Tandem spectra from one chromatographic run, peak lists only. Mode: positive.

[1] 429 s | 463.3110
67.092,77 / 107.086,75 / 112.046,75 / 132.993,77 / 142.066,88 / 149.099,81 /
171.010,79 / 173.004,81 / 189.026,84 / 198.994,100 / 200.982,79 / 204.015,81 /
227.097,95 / 244.023,82 / 255.134,75 / 259.982,81 / 289.185,81 / 335.371,91 /
347.214,81 / 355.218,95 / 433.269,75 / 443.217,75

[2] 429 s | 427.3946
105.073,12 / 136.928,14 / 137.009,11 / 137.130,12 / 143.109,11 / 151.064,12 /
153.125,13 / 164.080,11 / 177.995,11 / 186.887,14 / 248.225,12 / 265.262,13 /
267.132,11 / 291.862,12 / 305.218,12 / 311.292,43 / 324.325,100 / 324.935,15 /
325.337,17 / 327.267,12 / 357.239,11 / 425.346,11

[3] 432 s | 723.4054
120.966,44 / 152.900,46 / 164.088,45 / 199.174,42 / 222.115,52 / 234.160,46 /
311.185,47 / 319.077,43 / 325.243,40 / 351.215,45 / 366.701,40 / 387.198,40 /
394.149,46 / 419.268,42 / 437.204,41 / 441.195,44 / 447.303,71 / 525.224,68 /
541.759,40 / 553.264,100 / 554.257,74 / 556.267,46

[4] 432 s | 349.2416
129.059,45 / 133.064,48 / 144.020,47 / 151.113,40 / 153.047,46 / 176.033,46 /
182.032,38 / 191.046,61 / 194.117,53 / 197.134,46 / 199.090,47 / 206.039,100 /
244.106,38 / 253.115,39 / 258.105,46 / 271.129,39 / 289.097,44 / 302.162,52 /
303.162,41 / 304.159,38 / 330.150,62 / 347.251,40

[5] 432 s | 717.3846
63.954,31 / 123.041,28 / 245.038,35 / 303.169,30 / 315.149,27 / 329.174,29 /
333.725,26 / 349.133,30 / 351.954,25 / 357.113,33 / 364.163,25 / 373.153,35 /
391.165,31 / 415.215,26 / 416.802,27 / 437.200,28 / 519.202,31 / 537.225,45 /
587.385,28 / 715.375,55 / 715.409,58 / 717.381,100

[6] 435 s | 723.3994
107.080,38 / 163.151,43 / 251.169,43 / 253.103,44 / 254.140,50 / 275.072,48 /
277.146,37 / 297.094,46 / 319.149,39 / 359.258,38 / 372.203,49 / 389.313,47 /
402.256,38 / 402.292,44 / 403.330,43 / 405.219,38 / 405.307,43 / 412.034,39 /
525.231,100 / 720.417,42 / 721.416,43 / 723.391,83

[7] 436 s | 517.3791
80.920,8 / 115.081,6 / 130.080,8 / 141.095,7 / 171.104,6 / 192.117,7 /
198.147,6 / 203.160,6 / 209.167,6 / 225.044,7 / 234.873,6 / 246.913,7 /
264.973,6 / 290.056,6 / 315.154,9 / 316.079,6 / 345.214,7 / 388.057,7 /
406.169,6 / 407.192,7 / 515.322,9 / 517.372,100

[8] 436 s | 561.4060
123.083,16 / 123.123,16 / 145.071,16 / 150.066,16 / 171.143,21 / 179.011,19 /
192.070,16 / 260.165,17 / 276.126,16 / 278.141,16 / 312.204,16 / 315.144,16 /
318.107,16 / 319.224,18 / 331.149,20 / 333.210,20 / 357.149,16 / 358.176,16 /
396.191,17 / 403.262,19 / 489.215,20 / 561.398,100

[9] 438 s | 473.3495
111.043,7 / 113.093,8 / 134.113,8 / 156.992,7 / 189.098,7 / 215.018,7 /
215.121,8 / 235.077,7 / 275.171,7 / 283.098,7 / 305.214,7 / 310.154,8 /
312.084,7 / 313.200,7 / 314.748,8 / 319.195,7 / 329.048,7 / 347.217,7 /
371.285,7 / 429.292,8 / 438.003,7 / 473.345,100

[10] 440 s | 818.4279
184.074,19 / 187.105,16 / 296.172,17 / 309.197,17 / 325.222,15 / 430.922,16 /
480.891,17 / 501.297,17 / 513.234,16 / 531.345,17 / 548.656,19 / 553.341,17 /
562.289,21 / 646.248,16 / 646.380,21 / 693.870,16 / 717.328,100 / 718.306,32 /
718.942,16 / 752.098,17 / 802.411,28 / 818.426,59

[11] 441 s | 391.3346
107.084,85 / 116.134,61 / 123.079,58 / 146.060,62 / 149.026,58 / 157.100,70 /
161.136,64 / 195.055,58 / 201.021,59 / 215.051,59 / 225.151,72 / 225.268,59 /
227.073,66 / 228.891,73 / 235.102,58 / 259.216,61 / 270.189,59 / 279.111,66 /
315.151,58 / 327.397,77 / 371.289,59 / 389.255,100

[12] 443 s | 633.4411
134.030,16 / 147.050,16 / 151.153,15 / 181.083,15 / 194.123,19 / 210.112,17 /
257.115,18 / 265.139,19 / 290.884,19 / 303.145,16 / 306.143,15 / 333.274,19 /
391.338,22 / 392.334,15 / 403.325,16 / 410.239,17 / 480.181,16 / 577.319,17 /
579.607,17 / 591.299,16 / 631.409,24 / 633.435,100

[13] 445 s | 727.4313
129.051,28 / 208.003,28 / 223.033,33 / 288.194,33 / 309.215,33 / 313.165,38 /
314.162,27 / 321.279,28 / 333.911,32 / 336.141,30 / 339.268,38 / 373.267,28 /
391.332,56 / 392.333,36 / 399.061,28 / 425.154,31 / 448.268,39 / 469.244,32 /
658.367,28 / 725.405,51 / 725.441,29 / 727.424,100

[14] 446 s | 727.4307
75.917,21 / 143.064,26 / 271.112,28 / 310.206,26 / 314.095,21 / 315.101,21 /
316.126,23 / 361.286,29 / 369.179,28 / 390.326,28 / 391.337,21 / 392.326,22 /
418.702,23 / 451.188,21 / 493.808,25 / 503.256,23 / 514.276,22 / 544.377,26 /
581.356,29 / 690.241,26 / 724.488,32 / 727.433,100

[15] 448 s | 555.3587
169.038,13 / 190.114,13 / 199.185,14 / 211.133,57 / 237.144,19 / 239.163,25 /
251.077,13 / 264.118,12 / 277.179,22 / 280.972,13 / 291.984,12 / 297.265,15 /
307.157,13 / 355.270,14 / 357.190,68 / 358.180,15 / 383.198,19 / 385.220,41 /
407.282,27 / 409.292,100 / 410.295,40 / 553.332,34

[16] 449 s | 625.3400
139.946,57 / 214.114,70 / 229.155,53 / 291.233,100 / 296.089,48 / 308.193,48 /
324.158,73 / 333.129,68 / 347.172,55 / 349.840,49 / 361.267,52 / 378.994,49 /
380.837,52 / 389.272,59 / 404.097,48 / 407.774,60 / 407.863,49 / 412.138,49 /
440.526,49 / 621.411,52 / 622.431,79 / 622.528,52

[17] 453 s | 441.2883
47.028,22 / 95.095,21 / 186.988,24 / 191.051,24 / 191.112,23 / 196.994,26 /
221.122,26 / 223.145,23 / 239.095,22 / 253.118,31 / 258.191,22 / 261.005,29 /
263.982,39 / 267.128,24 / 273.216,23 / 276.927,23 / 311.295,29 / 317.061,23 /
319.095,23 / 383.245,28 / 397.768,23 / 441.284,100

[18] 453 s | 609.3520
121.887,22 / 138.073,19 / 235.132,15 / 253.137,22 / 260.164,23 / 261.171,16 /
263.100,15 / 276.155,16 / 280.939,15 / 329.998,18 / 331.223,33 / 335.218,16 /
382.115,15 / 390.054,16 / 441.094,15 / 503.371,18 / 512.008,15 / 571.322,17 /
605.411,16 / 607.361,17 / 607.393,15 / 609.347,100

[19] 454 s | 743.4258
184.067,30 / 318.253,28 / 319.042,27 / 337.115,29 / 343.068,28 / 343.141,27 /
357.106,70 / 359.174,28 / 387.166,31 / 389.320,27 / 395.212,26 / 409.307,26 /
411.117,28 / 411.250,29 / 425.222,32 / 455.148,28 / 482.026,33 / 501.225,28 /
545.261,41 / 553.570,34 / 718.509,33 / 743.419,100

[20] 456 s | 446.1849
113.909,70 / 120.048,73 / 133.107,59 / 168.148,65 / 192.001,66 / 207.153,58 /
218.932,69 / 232.931,59 / 239.221,61 / 251.090,100 / 302.165,61 / 303.175,76 /
311.216,65 / 319.202,62 / 359.289,62 / 379.188,62 / 385.297,64 / 387.288,70 /
389.300,66 / 427.121,64 / 443.344,96 / 444.355,69

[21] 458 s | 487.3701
111.014,6 / 113.061,6 / 121.101,7 / 124.116,7 / 134.025,8 / 137.132,7 /
145.097,6 / 179.109,6 / 188.037,7 / 197.078,7 / 205.196,7 / 239.042,6 /
263.934,6 / 298.103,7 / 312.003,7 / 331.979,7 / 345.280,6 / 353.135,6 /
419.272,7 / 443.359,6 / 444.386,7 / 487.363,100

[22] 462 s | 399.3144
107.086,65 / 115.057,61 / 123.117,100 / 133.167,58 / 143.038,73 / 147.113,57 /
161.152,61 / 162.100,67 / 175.044,66 / 198.021,58 / 203.069,62 / 219.177,65 /
236.982,57 / 237.113,65 / 243.137,67 / 260.946,63 / 269.124,59 / 275.875,62 /
277.202,63 / 287.860,62 / 291.229,58 / 301.145,58

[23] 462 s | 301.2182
46.064,15 / 109.110,17 / 119.089,14 / 132.044,15 / 146.058,39 / 147.070,13 /
164.111,16 / 175.063,100 / 176.069,25 / 177.088,13 / 178.046,25 / 179.053,14 /
186.054,15 / 188.070,30 / 189.084,13 / 201.080,13 / 202.086,39 / 228.101,14 /
234.105,14 / 235.035,14 / 244.082,13 / 272.159,13

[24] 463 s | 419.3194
107.084,67 / 114.972,86 / 147.074,76 / 173.083,75 / 195.136,75 / 251.106,63 /
261.151,76 / 269.120,81 / 287.186,75 / 303.186,65 / 310.280,76 / 313.193,67 /
339.225,79 / 357.205,67 / 361.245,67 / 371.032,68 / 372.375,65 / 374.086,73 /
402.714,68 / 417.286,89 / 417.299,76 / 419.315,100

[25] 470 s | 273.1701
73.908,12 / 87.864,15 / 91.100,13 / 117.070,15 / 118.059,21 / 123.083,12 /
133.049,14 / 146.059,16 / 147.068,23 / 158.973,13 / 159.076,17 / 175.064,100 /
181.051,13 / 185.057,13 / 188.075,11 / 189.078,21 / 200.071,12 / 201.034,12 /
202.087,44 / 228.102,13 / 230.119,13 / 261.923,12

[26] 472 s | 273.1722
96.996,12 / 103.057,17 / 132.051,12 / 135.119,19 / 140.970,14 / 146.060,20 /
147.064,23 / 174.054,12 / 174.079,13 / 175.064,100 / 176.071,12 / 178.074,15 /
186.049,12 / 188.073,21 / 189.079,12 / 193.111,15 / 197.059,13 / 202.089,30 /
214.079,15 / 216.105,16 / 216.952,13 / 258.146,13

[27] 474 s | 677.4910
107.049,65 / 171.104,65 / 207.102,68 / 239.107,75 / 246.155,68 / 269.045,72 /
276.176,72 / 277.182,83 / 295.107,68 / 305.297,68 / 309.141,85 / 319.095,72 /
321.321,67 / 323.150,70 / 336.141,80 / 347.188,100 / 361.269,88 / 401.302,74 /
473.314,74 / 592.151,70 / 609.577,67 / 630.434,67

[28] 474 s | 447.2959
97.102,68 / 98.072,71 / 103.012,74 / 158.973,75 / 162.943,100 / 166.067,71 /
168.146,64 / 180.957,64 / 188.983,63 / 189.128,69 / 192.015,63 / 213.992,65 /
298.203,78 / 307.153,63 / 325.107,65 / 345.118,65 / 365.193,67 / 387.320,63 /
401.226,65 / 443.108,64 / 444.320,74 / 445.333,76

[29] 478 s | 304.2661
122.063,7 / 130.019,7 / 132.044,5 / 146.059,11 / 150.981,5 / 174.056,12 /
174.818,5 / 175.063,100 / 176.068,17 / 177.077,12 / 188.070,8 / 189.081,9 /
189.111,5 / 190.054,7 / 190.086,5 / 192.057,6 / 202.083,13 / 216.102,8 /
220.100,7 / 230.121,10 / 245.112,6 / 286.177,11

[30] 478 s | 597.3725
117.092,51 / 131.088,57 / 139.068,46 / 179.062,46 / 182.084,48 / 225.836,46 /
294.145,54 / 315.190,54 / 317.148,97 / 319.145,100 / 319.260,73 / 320.229,73 /
325.236,60 / 325.933,46 / 337.209,68 / 338.204,64 / 353.173,47 / 356.235,50 /
389.336,56 / 400.222,68 / 427.212,49 / 493.380,58

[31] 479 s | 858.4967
180.072,20 / 184.075,100 / 185.080,22 / 185.101,24 / 250.214,28 / 304.256,21 /
305.210,20 / 361.090,25 / 365.205,25 / 429.386,25 / 431.356,19 / 456.280,24 /
465.251,23 / 526.270,22 / 531.134,21 / 563.292,21 / 673.538,22 / 695.364,19 /
829.753,21 / 854.702,20 / 856.470,57 / 856.681,19

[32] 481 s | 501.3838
58.044,20 / 114.092,19 / 117.051,22 / 121.104,19 / 131.160,17 / 137.070,22 /
153.106,18 / 165.091,19 / 205.156,17 / 218.935,17 / 229.014,17 / 280.879,19 /
297.265,19 / 305.791,23 / 313.129,21 / 338.183,23 / 358.168,18 / 389.178,19 /
443.311,18 / 443.357,18 / 484.292,17 / 501.379,100

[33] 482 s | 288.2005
65.977,3 / 130.069,3 / 140.842,3 / 147.069,4 / 151.834,3 / 158.058,4 /
159.129,3 / 174.052,4 / 175.064,47 / 176.067,9 / 178.040,3 / 184.079,3 /
186.055,10 / 188.073,22 / 202.088,6 / 209.870,3 / 223.018,3 / 232.051,3 /
249.070,4 / 279.014,3 / 286.181,4 / 288.197,100

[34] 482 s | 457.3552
93.014,82 / 118.858,92 / 134.067,85 / 137.135,67 / 170.155,86 / 171.104,86 /
202.089,68 / 222.911,91 / 223.137,68 / 229.174,95 / 241.146,71 / 245.143,76 /
267.217,73 / 299.101,71 / 316.934,74 / 317.172,71 / 337.181,100 / 339.818,68 /
356.814,70 / 369.814,73 / 376.067,71 / 398.738,68

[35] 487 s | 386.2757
101.983,12 / 120.040,12 / 138.966,11 / 147.113,12 / 159.122,11 / 161.096,10 /
163.060,12 / 173.132,11 / 184.101,13 / 204.052,11 / 205.085,12 / 220.026,15 /
221.828,14 / 224.784,12 / 256.024,13 / 278.107,10 / 288.196,100 / 288.319,10 /
289.194,27 / 361.184,10 / 365.890,10 / 368.399,11

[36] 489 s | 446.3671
67.992,71 / 95.083,100 / 123.083,72 / 123.118,59 / 150.051,59 / 151.071,54 /
155.149,66 / 158.976,54 / 177.096,82 / 181.072,69 / 185.112,52 / 223.059,55 /
228.123,59 / 231.139,56 / 248.269,55 / 254.209,53 / 276.159,55 / 277.138,80 /
322.210,62 / 335.190,54 / 344.260,55 / 429.097,53

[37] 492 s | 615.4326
223.145,51 / 261.138,42 / 263.162,45 / 288.202,47 / 319.184,41 / 321.160,42 /
321.239,46 / 323.193,45 / 336.235,51 / 348.167,46 / 370.912,41 / 377.229,52 /
381.272,46 / 436.820,41 / 474.808,44 / 490.716,46 / 553.210,42 / 584.869,44 /
612.426,55 / 613.334,90 / 613.388,42 / 613.427,100

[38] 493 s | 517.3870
137.100,33 / 153.094,42 / 173.129,33 / 178.098,39 / 211.096,36 / 213.009,32 /
231.166,38 / 251.124,61 / 252.150,35 / 274.188,40 / 277.170,42 / 303.196,34 /
332.294,34 / 354.194,32 / 373.077,40 / 402.163,35 / 427.145,33 / 457.331,40 /
459.384,34 / 461.365,34 / 515.361,74 / 517.382,100

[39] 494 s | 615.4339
108.084,15 / 135.121,14 / 158.971,15 / 171.789,15 / 241.136,18 / 265.135,16 /
275.194,14 / 317.217,14 / 337.093,16 / 382.275,16 / 383.833,16 / 392.223,16 /
412.065,17 / 511.256,16 / 560.390,15 / 612.360,25 / 612.407,26 / 612.507,15 /
612.897,41 / 613.374,16 / 613.393,21 / 615.426,100

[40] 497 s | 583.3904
109.101,54 / 134.048,54 / 181.083,50 / 193.087,46 / 217.102,53 / 221.158,45 /
228.048,46 / 232.115,59 / 239.160,66 / 277.103,50 / 286.882,44 / 287.182,48 /
288.208,48 / 299.259,55 / 303.204,58 / 309.173,47 / 332.132,61 / 354.150,47 /
384.923,45 / 385.223,55 / 437.324,100 / 546.333,64

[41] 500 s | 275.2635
91.087,9 / 111.081,7 / 115.962,6 / 131.021,7 / 147.068,20 / 153.020,7 /
160.074,8 / 160.142,7 / 165.993,11 / 171.034,7 / 175.064,100 / 176.063,7 /
188.076,19 / 202.083,24 / 203.092,10 / 214.091,7 / 233.083,7 / 242.009,7 /
251.159,6 / 260.190,6 / 265.145,7 / 273.144,6

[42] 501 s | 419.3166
109.105,39 / 113.057,38 / 123.113,43 / 132.992,38 / 150.136,37 / 209.158,41 /
235.105,38 / 237.098,45 / 249.184,39 / 255.206,36 / 261.138,41 / 264.277,49 /
269.130,40 / 272.158,37 / 278.137,47 / 295.203,45 / 305.721,42 / 317.160,43 /
357.148,39 / 396.281,36 / 417.256,100 / 417.289,70

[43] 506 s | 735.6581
150.143,13 / 163.080,13 / 184.071,25 / 220.933,18 / 270.113,13 / 279.128,14 /
339.209,13 / 342.177,13 / 351.129,13 / 351.163,15 / 352.242,15 / 379.318,100 /
380.147,13 / 380.320,22 / 382.295,13 / 401.298,15 / 447.337,14 / 460.370,14 /
463.231,17 / 464.672,13 / 466.291,14 / 615.423,13

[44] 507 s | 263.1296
96.994,9 / 119.954,16 / 130.066,22 / 147.076,22 / 148.070,27 / 156.180,22 /
165.099,19 / 172.013,9 / 175.063,50 / 176.069,100 / 176.168,4 / 177.075,23 /
182.046,23 / 184.130,17 / 189.078,27 / 190.076,19 / 197.045,21 / 219.855,18 /
235.089,23 / 261.170,43 / 263.130,23

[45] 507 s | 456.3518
95.075,87 / 99.083,100 / 109.103,73 / 111.112,75 / 125.000,70 / 145.008,70 /
145.103,73 / 175.078,88 / 193.084,75 / 237.016,93 / 258.130,72 / 289.221,75 /
295.265,70 / 303.089,72 / 303.242,73 / 313.270,93 / 329.207,78 / 397.272,75 /
399.223,82 / 402.311,82 / 424.136,77 / 437.349,98

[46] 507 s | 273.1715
99.044,12 / 111.044,12 / 121.084,13 / 123.114,14 / 124.119,17 / 130.012,16 /
145.018,14 / 147.065,12 / 147.103,16 / 152.973,13 / 174.052,15 / 175.063,100 /
179.144,12 / 186.053,22 / 188.072,17 / 191.057,14 / 199.081,12 / 202.083,28 /
207.050,12 / 216.105,13 / 230.119,17 / 273.171,21

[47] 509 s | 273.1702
99.957,21 / 119.080,22 / 135.119,22 / 144.046,24 / 146.058,45 / 147.071,47 /
147.161,23 / 150.136,24 / 158.923,23 / 159.069,23 / 174.058,27 / 175.062,100 /
178.052,48 / 188.080,46 / 202.091,55 / 204.068,25 / 214.079,23 / 227.039,23 /
230.120,39 / 244.125,24 / 258.140,29 / 261.029,23

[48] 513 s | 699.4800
124.082,57 / 133.084,53 / 148.124,56 / 157.127,69 / 168.107,59 / 176.186,53 /
177.112,100 / 195.047,53 / 217.095,63 / 219.129,56 / 231.160,57 / 232.136,69 /
273.171,60 / 293.148,56 / 307.150,60 / 309.176,71 / 337.166,69 / 353.202,53 /
360.760,53 / 369.178,54 / 424.923,66 / 699.475,80

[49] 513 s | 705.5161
111.047,21 / 121.062,20 / 123.006,21 / 137.098,20 / 158.958,20 / 183.097,21 /
184.073,47 / 307.150,19 / 314.271,20 / 321.763,19 / 337.199,20 / 357.069,22 /
375.326,36 / 412.292,19 / 505.839,20 / 547.453,20 / 574.347,19 / 611.489,22 /
635.456,21 / 702.374,24 / 703.479,25 / 705.508,100

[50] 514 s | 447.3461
123.044,86 / 131.083,52 / 158.993,46 / 177.128,54 / 213.160,58 / 226.946,56 /
254.145,46 / 261.109,49 / 264.018,53 / 281.149,51 / 285.255,51 / 289.215,82 /
293.124,49 / 293.346,51 / 315.868,52 / 340.247,51 / 347.295,47 / 383.144,56 /
401.262,47 / 426.356,53 / 445.343,61 / 445.350,100

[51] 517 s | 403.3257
157.087,82 / 162.085,79 / 189.067,86 / 198.159,72 / 206.121,95 / 223.131,79 /
251.122,79 / 255.029,98 / 277.136,72 / 280.226,77 / 283.256,75 / 288.194,93 /
311.129,74 / 317.242,74 / 337.265,74 / 345.158,88 / 357.239,88 / 373.198,88 /
387.390,100 / 389.265,77 / 401.220,79 / 401.262,75

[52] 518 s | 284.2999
111.119,24 / 118.057,32 / 127.982,26 / 146.061,29 / 151.981,23 / 157.202,23 /
158.886,38 / 171.031,26 / 172.790,28 / 174.061,35 / 175.065,59 / 181.032,32 /
182.110,24 / 186.055,100 / 186.123,22 / 187.068,24 / 188.073,26 / 192.062,23 /
192.109,27 / 201.072,26 / 202.092,29 / 203.066,26

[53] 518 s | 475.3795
138.099,28 / 140.113,33 / 193.084,27 / 207.131,31 / 249.085,27 / 251.087,29 /
261.106,28 / 277.152,30 / 286.201,34 / 292.154,45 / 331.196,28 / 334.264,29 /
337.192,30 / 354.138,29 / 370.193,30 / 384.306,34 / 385.204,31 / 415.355,42 /
417.201,30 / 417.325,33 / 473.313,43 / 473.397,100

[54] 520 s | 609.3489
47.918,32 / 71.905,38 / 72.977,40 / 91.051,39 / 137.058,32 / 177.165,33 /
183.140,35 / 189.089,33 / 191.112,36 / 237.105,55 / 249.101,37 / 251.124,32 /
269.123,35 / 293.093,32 / 360.194,39 / 411.189,33 / 451.319,35 / 569.024,100 /
591.511,38 / 607.337,40 / 607.450,34 / 607.823,32

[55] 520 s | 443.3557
58.941,16 / 111.085,24 / 113.061,17 / 137.105,18 / 154.061,17 / 159.162,16 /
177.952,20 / 196.029,17 / 232.120,16 / 249.044,20 / 282.178,17 / 291.124,18 /
297.121,20 / 321.193,18 / 325.920,17 / 353.236,21 / 357.178,21 / 399.240,17 /
407.160,16 / 428.492,20 / 441.356,100 / 443.358,63

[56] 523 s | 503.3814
117.088,43 / 123.043,39 / 217.136,44 / 221.108,43 / 231.103,38 / 242.232,39 /
267.122,36 / 291.227,45 / 301.215,39 / 325.677,37 / 361.260,35 / 361.320,36 /
376.217,42 / 399.370,35 / 417.383,40 / 441.291,43 / 443.356,80 / 460.203,52 /
460.336,40 / 486.853,39 / 501.337,71 / 501.384,100

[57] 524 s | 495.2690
58.987,19 / 115.074,16 / 153.052,16 / 155.073,19 / 163.075,17 / 179.178,16 /
203.089,16 / 210.189,18 / 226.950,19 / 253.102,16 / 283.108,17 / 288.927,16 /
298.873,19 / 304.181,19 / 349.933,16 / 374.155,17 / 377.167,16 / 406.657,17 /
435.262,18 / 461.421,17 / 492.733,19 / 495.262,100

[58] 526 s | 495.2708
90.983,27 / 109.096,26 / 156.076,32 / 205.187,30 / 207.025,29 / 226.949,35 /
226.973,26 / 236.220,32 / 265.138,51 / 271.076,27 / 283.118,29 / 298.051,33 /
309.173,29 / 315.228,31 / 321.032,27 / 369.182,36 / 457.369,27 / 461.293,30 /
461.703,26 / 492.217,36 / 492.449,35 / 495.268,100

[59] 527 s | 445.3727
107.963,34 / 112.996,41 / 133.098,34 / 134.027,44 / 143.112,39 / 151.147,30 /
157.934,44 / 161.134,31 / 185.161,38 / 191.090,41 / 192.148,38 / 237.151,36 /
254.199,36 / 273.164,31 / 306.142,32 / 309.169,46 / 341.279,30 / 349.040,31 /
375.317,32 / 383.292,34 / 443.310,56 / 443.355,100

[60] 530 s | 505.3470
97.064,44 / 125.004,41 / 137.058,40 / 138.136,43 / 164.072,41 / 193.872,44 /
196.108,41 / 222.120,42 / 243.105,52 / 279.036,44 / 303.248,40 / 387.217,56 /
439.932,55 / 441.307,39 / 441.336,65 / 442.378,41 / 447.310,52 / 463.346,43 /
502.386,63 / 503.294,42 / 503.364,100 / 503.403,82

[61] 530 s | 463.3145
109.103,92 / 111.078,60 / 123.083,85 / 165.047,47 / 171.139,51 / 171.934,56 /
190.094,55 / 191.177,63 / 206.964,46 / 210.784,46 / 217.194,54 / 223.094,87 /
237.110,54 / 267.187,47 / 307.069,48 / 332.159,51 / 353.156,56 / 386.258,56 /
405.291,49 / 422.296,57 / 461.255,100 / 461.381,59

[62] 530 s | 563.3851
137.055,63 / 139.097,52 / 151.142,69 / 161.136,67 / 166.036,57 / 178.093,59 /
205.093,69 / 206.023,60 / 223.088,59 / 226.950,100 / 271.206,52 / 338.171,63 /
339.241,60 / 351.171,73 / 420.262,62 / 435.261,80 / 457.397,53 / 462.367,87 /
543.371,56 / 549.293,67 / 561.316,67 / 561.427,79

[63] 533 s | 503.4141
111.033,28 / 192.114,23 / 209.120,25 / 211.102,27 / 239.095,24 / 257.140,24 /
294.250,24 / 294.690,23 / 316.144,23 / 323.147,26 / 333.164,25 / 404.177,24 /
415.389,34 / 441.342,32 / 441.434,23 / 443.317,26 / 444.206,23 / 485.234,24 /
500.379,24 / 501.353,30 / 501.395,41 / 503.407,100

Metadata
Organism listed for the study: Bacteria
Acquired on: maXis
Medium: ISP2
Method: maXis LC-MS/MS
Health: cystic fibrosis
Material: bacterial culture
Dataset: CF sputum bacterial isolates
Accession: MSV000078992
